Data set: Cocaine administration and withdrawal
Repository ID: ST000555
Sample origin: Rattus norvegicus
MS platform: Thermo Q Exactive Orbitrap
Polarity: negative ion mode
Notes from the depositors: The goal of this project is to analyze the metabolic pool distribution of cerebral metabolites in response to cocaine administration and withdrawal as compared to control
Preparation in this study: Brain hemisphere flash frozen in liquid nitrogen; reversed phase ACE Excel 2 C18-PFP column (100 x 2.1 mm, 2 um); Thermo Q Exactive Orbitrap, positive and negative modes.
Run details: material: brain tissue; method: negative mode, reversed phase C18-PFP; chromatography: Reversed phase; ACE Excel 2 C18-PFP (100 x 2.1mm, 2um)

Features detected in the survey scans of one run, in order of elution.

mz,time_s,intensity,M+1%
270.2,91,5.7e3,-
167.1,91,3.9e4,13
283.2,91,1.3e4,25
219.1,91,1.3e4,-
256.2,91,1.0e4,-
647.2,91,7.4e3,-
166.1,91,6.3e3,-
324.2,92,3.7e4,26
350.1,92,2.0e4,-
289.1,92,1.7e4,-
301.1,92,1.3e4,-
700.2,92,8.6e3,32
475.2,92,7.9e3,-
499.2,92,7.1e3,31
419.2,92,6.6e3,-
216.1,92,3.8e4,13
621.9,92,2.5e4,36
302.1,92,1.2e4,-
720.1,92,6.5e3,30
274.2,93,2.5e4,-
206.1,93,2.3e4,-
259.2,93,1.2e4,20
389.2,93,1.1e4,20
385.2,93,1.0e4,-
229.2,93,8.9e3,-
311.3,93,8.6e3,-
811.0,93,3.3e4,37
257.2,93,2.3e4,-
680.0,93,2.2e4,46
612.1,93,1.2e4,30
717.1,93,1.1e4,36
791.0,93,8.6e3,45
305.2,93,8.6e3,25
756.1,93,7.8e3,37
972.9,93,7.5e3,93
663.0,93,6.1e3,-
665.1,93,5.9e3,-
711.0,93,5.8e3,-
567.2,93,2.8e4,23
503.1,93,1.2e4,-
629.1,93,8.8e3,29
719.4,93,7.0e3,-
279.2,93,6.8e3,-
627.1,93,6.0e3,-
468.2,93,5.7e3,-
444.2,94,2.5e4,-
712.0,94,1.5e4,50
736.1,94,1.1e4,35
824.9,94,7.6e3,-
359.2,94,6.1e3,-
814.2,94,5.7e3,-
330.1,94,2.3e4,26
597.8,94,1.7e4,21
865.8,94,1.3e4,-
835.3,94,9.7e3,68
805.9,94,6.2e3,19
411.1,94,6.1e3,-
476.0,95,2.0e4,-
557.3,95,6.5e3,-
859.0,95,3.1e4,36
420.2,95,1.1e4,-
550.9,95,8.6e3,47
964.8,95,7.3e3,-
964.0,95,5.8e3,-
987.0,95,5.7e3,52
591.2,96,2.8e4,36
229.0,96,1.9e4,-
713.0,96,1.2e4,-
264.2,96,6.4e3,-
810.0,96,6.2e3,-
372.1,96,3.0e4,24
753.2,96,2.2e4,24
369.2,96,2.1e4,-
409.2,96,1.3e4,19
663.9,96,1.1e4,-
655.9,96,6.3e3,56
750.0,96,6.0e3,-
600.0,96,5.9e3,-
219.2,96,5.5e3,-
947.1,96,8.6e3,-
977.7,97,2.3e4,36
694.9,97,2.2e4,36
435.1,97,1.0e4,-
288.2,97,9.3e3,-
243.1,97,7.9e3,-
453.2,97,7.3e3,-
871.9,97,5.8e3,-
259.2,97,2.1e4,-
824.9,97,1.2e4,48
769.9,97,1.2e4,32
613.0,97,6.7e3,56
870.0,97,6.4e3,54
150.1,97,5.7e3,-
330.1,98,1.7e4,28
896.1,98,1.1e4,79
383.2,98,2.3e4,29
393.1,98,1.6e4,-
228.1,98,1.6e4,-
419.2,99,1.5e4,-
231.0,99,9.6e3,-
